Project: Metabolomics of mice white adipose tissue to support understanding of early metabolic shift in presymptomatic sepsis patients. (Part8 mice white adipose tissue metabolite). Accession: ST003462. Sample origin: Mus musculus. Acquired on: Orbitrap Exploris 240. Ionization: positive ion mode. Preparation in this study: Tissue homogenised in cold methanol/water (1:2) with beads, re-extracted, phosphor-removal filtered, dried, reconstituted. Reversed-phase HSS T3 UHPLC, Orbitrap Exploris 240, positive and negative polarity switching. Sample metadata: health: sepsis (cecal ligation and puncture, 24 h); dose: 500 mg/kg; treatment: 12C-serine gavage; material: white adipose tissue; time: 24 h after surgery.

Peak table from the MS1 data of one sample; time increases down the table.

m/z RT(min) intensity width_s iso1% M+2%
129.048 10.12 6.0e4 5 - -
268.227 10.12 6.0e4 14 - -
168.102 10.12 5.2e4 4 - -
481.890 10.12 5.1e4 5 - -
549.416 10.13 1.7e5 20 - -
253.143 10.13 7.6e4 43 - -
85.101 10.13 7.2e4 34 - -
197.117 10.13 6.7e4 7 - -
350.326 10.13 6.3e4 8 - -
158.962 10.13 5.9e4 9 - -
369.384 10.13 5.2e4 6 - -
360.362 10.14 1.8e5 5 - -
213.160 10.14 7.0e4 11 - -
207.159 10.14 6.0e4 5 - -
532.710 10.15 5.5e4 6 - -
250.214 10.16 1.6e5 3 - -
526.431 10.16 8.7e4 43 - -
239.200 10.16 8.5e4 7 - -
184.133 10.16 7.0e4 17 - -
150.112 10.16 5.4e4 3 - -
197.154 10.17 9.6e4 80 - -
121.954 10.17 6.5e4 5 - -
495.224 10.18 8.5e4 30 - -
287.269 10.18 7.3e4 8 - -
716.437 10.18 7.3e4 7 - -
365.303 10.18 6.7e4 8 - -
285.206 10.18 6.5e4 6 - -
67.054 10.18 6.5e4 9 - -
672.410 10.18 5.4e4 6 - -
163.112 10.19 5.7e4 4 - -
313.274 10.20 4.7e5 12 20 -
163.075 10.20 6.3e4 7 - -
321.240 10.21 1.2e5 12 - -
517.778 10.21 8.2e4 51 - -
609.881 10.21 7.6e4 5 - -
343.296 10.21 7.5e4 9 - -
300.290 10.21 7.4e4 7 - -
491.309 10.21 7.1e4 14 - -
277.201 10.21 6.0e4 5 - -
380.814 10.21 6.0e4 4 - -
152.969 10.23 7.1e4 10 - -
330.009 10.23 6.4e4 4 - -
168.102 10.23 6.2e4 23 - -
469.329 10.23 6.2e4 18 - -
187.096 10.23 5.8e4 12 - -
387.322 10.24 1.2e5 5 - -
542.426 10.24 9.0e4 3 - -
230.183 10.24 7.4e4 32 - -
440.268 10.24 6.1e4 12 - -
498.400 10.25 1.1e5 3 - -
199.126 10.25 7.7e4 45 - -
127.075 10.25 7.3e4 5 - -
261.242 10.26 5.8e5 4 18 -
397.271 10.26 7.3e4 10 - -
70.073 10.26 7.2e4 23 - -
84.044 10.26 6.2e4 8 - -
141.001 10.26 6.1e4 12 - -
320.316 10.27 2.3e5 5 - -
303.289 10.27 1.9e5 5 - -
527.905 10.27 1.1e5 17 - -
521.829 10.27 8.7e4 27 - -
254.248 10.27 8.5e4 5 - -
579.361 10.27 8.5e4 22 - -
427.210 10.27 8.3e4 3 - -
533.341 10.27 6.1e4 6 - -
700.426 10.27 6.0e4 5 - -
206.988 10.27 5.7e4 9 - -
311.295 10.28 1.4e5 7 - -
383.246 10.28 1.2e5 3 - -
400.273 10.28 9.9e4 3 - -
410.348 10.28 8.6e4 3 - -
308.279 10.28 5.5e4 9 - -
385.154 10.29 4.4e5 4 22 -
283.263 10.29 3.8e5 100 - -
394.214 10.29 1.3e5 4 - -
326.269 10.29 1.2e5 10 - -
99.080 10.29 1.0e5 173 - -
322.295 10.29 9.2e4 3 - -
401.128 10.29 9.0e4 3 - -
454.374 10.29 8.4e4 3 - -
281.210 10.29 7.6e4 10 - -
154.123 10.29 7.5e4 18 - -
152.107 10.29 5.2e4 4 - -
527.403 10.30 1.7e5 17 - -
305.269 10.30 1.4e5 4 - -
634.452 10.30 1.1e5 7 - -
265.253 10.30 8.9e4 21 - -
631.392 10.30 8.7e4 55 - -
135.080 10.30 8.4e4 9 - -
86.060 10.30 8.3e4 34 - -
722.506 10.30 7.8e4 9 - -
507.793 10.30 7.0e4 30 - -
148.097 10.30 6.6e4 7 - -
556.442 10.30 6.5e4 13 - -
325.235 10.31 2.5e5 4 - -
187.133 10.31 8.7e4 21 - -
678.479 10.31 8.4e4 5 - -
247.206 10.31 6.4e4 4 - -
67.054 10.31 6.3e4 9 - -
209.138 10.31 5.5e4 8 - -
496.421 10.31 5.3e4 4 - -
190.988 10.32 6.9e4 34 - -
268.227 10.32 6.5e4 9 - -
394.352 10.32 5.8e4 3 - -
399.272 10.33 9.6e4 5 - -
163.075 10.33 7.2e4 9 - -
233.175 10.33 7.2e4 11 - -
106.086 10.33 6.6e4 11 - -
295.226 10.33 6.5e4 11 - -
195.101 10.33 5.6e4 7 - -
370.295 10.35 2.2e5 10 29 -
125.032 10.35 7.4e4 36 - -
129.048 10.35 6.9e4 11 - -
207.174 10.35 6.9e4 22 - -
590.427 10.36 9.1e4 9 - -
185.154 10.36 7.3e4 21 - -
237.185 10.36 6.8e4 14 - -
103.050 10.37 7.6e4 12 - -
434.852 10.37 6.4e4 19 - -
293.209 10.37 5.5e4 5 - -
458.348 10.38 1.4e5 8 - -
414.321 10.38 1.3e5 10 - -
546.400 10.38 9.4e4 9 - -
143.070 10.38 8.8e4 23 - -
479.371 10.38 7.8e4 55 - -
684.204 10.38 7.0e4 5 - -
343.296 10.38 6.6e4 4 - -
215.126 10.38 6.5e4 18 - -
848.515 10.38 5.1e4 4 - -
318.264 10.39 7.4e4 15 - -
249.206 10.39 6.7e4 14 - -
200.165 10.39 6.6e4 4 - -
202.144 10.39 6.3e4 5 - -
369.384 10.39 5.7e4 14 - -
216.086 10.39 5.4e4 5 - -
321.240 10.40 8.9e4 6 - -
485.356 10.40 6.9e4 5 - -
502.374 10.41 9.0e4 9 - -
253.180 10.41 7.9e4 22 - -
564.359 10.41 7.7e4 51 - -
113.096 10.41 7.4e4 26 - -
278.247 10.41 7.1e4 17 - -
152.969 10.41 6.2e4 7 - -
320.920 10.41 5.8e4 4 - -
109.065 10.42 8.1e4 32 - -
716.437 10.42 6.6e4 32 - -
267.231 10.43 7.6e4 53 - -
183.138 10.43 7.5e4 62 - -
469.295 10.43 6.8e4 7 - -
256.300 10.43 6.4e4 5 - -
332.291 10.43 5.5e4 6 - -
441.330 10.45 1.3e5 7 - -
172.170 10.45 7.5e4 18 - -
397.271 10.45 6.5e4 9 - -
187.096 10.45 5.3e4 5 - -
114.055 10.45 5.1e4 6 - -
285.298 10.46 8.7e4 108 - -
422.310 10.46 7.6e4 3 - -
337.272 10.46 7.3e4 14 - -
313.310 10.46 7.1e4 45 - -
491.309 10.46 6.8e4 5 - -
653.406 10.46 6.5e4 5 - -
394.352 10.46 6.0e4 9 - -
549.507 10.46 5.7e4 4 - -
352.160 10.46 5.6e4 13 - -
449.254 10.47 3.3e5 5 23 -
347.316 10.47 1.9e5 5 - -
70.065 10.47 7.7e4 11 - -
331.889 10.47 6.7e4 5 - -
114.066 10.47 5.6e4 6 - -
444.299 10.48 3.9e5 5 18 -
371.101 10.48 3.3e5 5 28 20
487.211 10.48 2.9e5 5 - -
593.442 10.48 6.9e4 5 - -
136.990 10.48 6.2e4 4 - -
659.481 10.48 5.7e4 7 - -
776.574 10.49 1.3e5 8 - -
185.154 10.49 7.8e4 12 - -
184.133 10.49 7.7e4 15 - -
350.326 10.49 5.8e4 9 - -
505.891 10.50 1.0e5 18 - -
135.102 10.50 6.6e4 14 - -
336.311 10.50 5.7e4 3 - -
399.347 10.51 7.3e4 7 - -
365.303 10.51 6.7e4 12 - -
489.314 10.51 6.4e4 6 - -
326.147 10.51 6.3e4 14 - -
228.232 10.52 4.0e5 6 - -
192.008 10.52 7.7e4 7 - -
469.329 10.52 6.5e4 5 - -
455.288 10.52 6.4e4 11 - -
88.022 10.52 6.3e4 13 - -
158.962 10.52 5.7e4 3 - -
125.107 10.53 6.4e4 13 - -
314.268 10.54 1.9e5 5 - -
689.524 10.54 1.1e5 17 - -
422.311 10.54 6.8e4 5 - -
505.390 10.55 1.4e5 18 - -
415.211 10.55 7.8e4 26 - -
570.457 10.55 6.8e4 8 - -
532.710 10.55 6.1e4 9 - -
521.772 10.55 5.1e4 5 - -
644.494 10.57 3.6e5 5 41 -
135.102 10.57 8.4e4 14 - -
127.075 10.57 7.3e4 14 - -
163.075 10.57 6.0e4 5 - -
237.148 10.58 6.3e4 6 - -
148.097 10.58 5.5e4 5 - -
600.468 10.59 4.7e5 10 34 -
213.185 10.59 7.9e4 87 - -
499.816 10.59 7.4e4 9 - -
463.343 10.60 9.8e4 15 - -
434.852 10.60 7.6e4 5 - -
379.238 10.61 4.9e5 4 27 -
515.262 10.61 3.6e5 5 26 -
493.280 10.61 3.3e5 5 - -
250.086 10.61 3.2e5 4 - -
241.216 10.61 2.3e5 5 - -
362.211 10.61 2.1e5 5 - -
531.237 10.61 1.5e5 5 - -
384.193 10.61 1.4e5 4 - -
119.086 10.61 9.2e4 14 - -
413.324 10.61 9.1e4 3 - -
249.206 10.61 7.9e4 40 - -
223.206 10.61 7.8e4 5 - -
321.206 10.61 6.9e4 5 - -
614.484 10.61 6.2e4 6 - -
328.321 10.61 6.2e4 7 - -
313.310 10.61 5.8e4 5 - -
556.442 10.62 5.2e5 10 30 -
391.342 10.62 1.2e5 5 - -
457.400 10.62 7.9e4 3 - -
254.248 10.62 7.5e4 4 - -
285.279 10.62 6.6e4 3 - -
535.335 10.63 1.3e5 16 - -
572.453 10.63 1.1e5 3 - -
521.829 10.63 8.6e4 25 - -
97.101 10.63 7.6e4 34 - -
587.868 10.63 7.4e4 14 - -
210.110 10.63 6.1e4 10 - -
686.439 10.64 1.7e5 195 - -
352.246 10.64 9.9e4 4 - -
135.080 10.64 9.9e4 11 - -
771.476 10.64 9.8e4 5 111 -
609.881 10.64 8.1e4 12 - -
244.227 10.64 6.3e4 13 - -
341.209 10.65 2.7e5 4 - -
173.117 10.65 2.6e5 9 - -
188.128 10.65 2.6e5 6 - -
320.279 10.65 1.5e5 3 - -
187.133 10.65 1.0e5 21 - -
361.306 10.65 9.3e4 3 - -
142.123 10.65 9.2e4 5 - -
93.070 10.65 8.1e4 12 - -
579.362 10.65 7.5e4 16 - -
593.443 10.65 7.4e4 7 - -
103.075 10.65 6.7e4 4 - -
177.112 10.65 6.0e4 10 - -
363.310 10.67 9.6e4 18 - -
211.206 10.67 9.1e4 4 - -
67.054 10.67 7.8e4 18 - -
653.408 10.67 5.9e4 6 - -
295.226 10.67 5.9e4 7 - -
682.487 10.68 1.9e5 200 - -
749.463 10.68 1.7e5 5 69 -
665.460 10.68 1.5e5 118 - -
153.127 10.68 8.4e4 11 - -
111.080 10.68 8.2e4 102 - -
820.600 10.68 7.7e4 4 - -
193.159 10.68 5.9e4 27 - -
804.489 10.69 1.1e5 24 - -
727.450 10.70 2.0e5 6 105 -
776.573 10.70 1.2e5 5 - -
197.117 10.70 8.1e4 26 - -
287.269 10.70 7.4e4 24 - -
361.222 10.70 6.5e4 11 - -
192.008 10.70 5.9e4 9 - -
261.221 10.71 2.1e5 5 - -
624.236 10.71 7.8e4 36 - -
422.311 10.71 6.0e4 7 - -
175.036 10.71 5.6e4 6 - -
732.547 10.72 1.9e5 7 36 -
279.232 10.72 1.5e5 17 - -
257.247 10.72 8.1e4 72 - -
688.521 10.73 2.7e5 7 - -
401.337 10.73 1.6e5 5 - -
559.289 10.73 1.6e5 5 - -
457.350 10.73 1.5e5 5 - -
691.350 10.73 1.2e5 90 - -
143.107 10.73 7.1e4 34 - -
705.437 10.74 3.0e5 5 97 -
225.185 10.74 9.3e4 24 - -
495.224 10.74 8.6e4 76 - -
601.374 10.74 8.3e4 7 - -
536.390 10.74 7.6e4 9 - -
207.159 10.74 6.8e4 35 - -
268.227 10.74 6.2e4 10 - -
337.272 10.74 5.9e4 7 - -
683.424 10.75 3.9e5 6 88 -
237.221 10.75 8.3e4 14 - -
206.988 10.75 7.4e4 18 - -
440.267 10.75 6.5e4 5 - -
631.894 10.75 5.9e4 5 - -
483.377 10.76 1.1e5 19 - -
518.812 10.76 7.7e4 65 - -
434.852 10.76 6.8e4 9 - -
103.075 10.76 6.3e4 5 - -
202.144 10.76 6.2e4 7 - -
70.073 10.76 6.1e4 13 - -
571.429 10.76 5.8e4 8 - -
503.799 10.78 5.7e4 9 - -
184.144 10.78 5.6e4 9 - -
661.411 10.80 4.6e5 6 98 -
368.425 10.80 3.8e5 63 - -
253.180 10.80 7.8e4 24 - -
507.793 10.80 7.6e4 9 - -
331.889 10.80 6.8e4 9 - -
207.174 10.80 5.7e4 4 - -
551.395 10.81 7.3e4 3 - -
177.956 10.81 7.0e4 8 - -
445.288 10.81 7.0e4 7 - -
529.382 10.82 9.3e4 3 - -
184.133 10.82 7.6e4 4 - -
653.407 10.82 7.0e4 4 - -
695.499 10.83 6.3e4 4 - -
481.891 10.83 6.2e4 5 - -
244.227 10.83 5.6e4 7 - -
512.416 10.84 5.1e5 6 40 -
576.378 10.84 3.8e5 5 30 -
507.369 10.84 1.4e5 5 - -
679.341 10.84 9.9e4 67 - -
760.541 10.84 8.5e4 3 - -
136.990 10.84 7.4e4 13 - -
253.946 10.84 6.3e4 7 - -
229.143 10.84 6.1e4 7 - -
148.097 10.84 6.0e4 3 - -
491.309 10.85 1.0e5 18 - -
402.358 10.85 8.9e4 16 - -
513.322 10.85 7.9e4 4 - -
131.070 10.85 7.9e4 78 - -
70.065 10.85 7.6e4 28 - -
127.075 10.85 6.7e4 5 - -
719.703 10.85 5.7e4 5 - -
468.389 10.86 5.2e5 7 28 -
336.326 10.86 3.3e5 18 - -
308.279 10.86 7.3e4 7 - -
624.236 10.86 6.7e4 8 - -
172.169 10.86 6.3e4 5 - -
384.838 10.86 5.9e4 3 - -
485.356 10.87 1.8e5 5 40 -
281.247 10.87 1.3e5 52 - -
319.284 10.87 9.7e4 26 - -
253.143 10.87 8.3e4 21 - -
358.308 10.88 1.1e5 9 - -
174.962 10.88 8.2e4 31 - -
199.126 10.88 7.4e4 23 - -
88.022 10.88 7.2e4 18 - -
103.075 10.88 5.9e4 3 - -
268.227 10.88 5.6e4 3 - -
424.363 10.90 3.5e5 7 - -
87.084 10.90 2.0e5 14 - -
463.342 10.90 1.9e5 5 64 -
380.337 10.90 1.7e5 7 - -
602.429 10.90 8.4e4 5 - -
624.443 10.90 8.3e4 4 - -
336.311 10.90 8.1e4 23 - -
326.147 10.90 7.1e4 5 - -
481.817 10.91 9.5e4 57 - -
337.330 10.91 8.7e4 10 - -
267.231 10.91 7.9e4 42 - -
702.412 10.91 6.5e4 7 - -
291.231 10.92 8.4e4 3 - -
163.075 10.92 7.2e4 21 - -
135.969 10.92 6.4e4 7 - -
441.330 10.93 2.1e5 5 56 -
369.428 10.93 1.0e5 64 - -
848.517 10.93 5.1e4 5 - -
503.887 10.94 1.1e5 18 93 -
558.403 10.94 1.1e5 12 - -
365.303 10.94 8.8e4 40 - -
580.416 10.94 7.9e4 9 - -
354.270 10.94 7.2e4 28 - -
199.133 10.94 6.9e4 8 - -
152.969 10.94 6.7e4 16 - -
804.490 10.94 6.2e4 5 - -
536.390 10.95 9.0e4 12 - -
619.527 10.95 7.1e4 7 - -
106.086 10.95 6.3e4 11 - -
540.447 10.96 4.8e5 5 34 -
620.404 10.96 2.9e5 5 - -
820.600 10.96 1.4e5 3 - -
419.818 10.96 1.1e5 5 - -
421.340 10.96 9.5e4 3 - -
97.101 10.96 6.3e4 7 - -
700.426 10.96 5.8e4 5 - -
399.359 10.97 4.4e5 5 29 -
103.075 10.97 6.8e4 3 - -
177.956 10.97 6.7e4 5 - -
776.573 10.98 2.3e5 5 48 -
397.304 10.98 1.5e5 4 - -
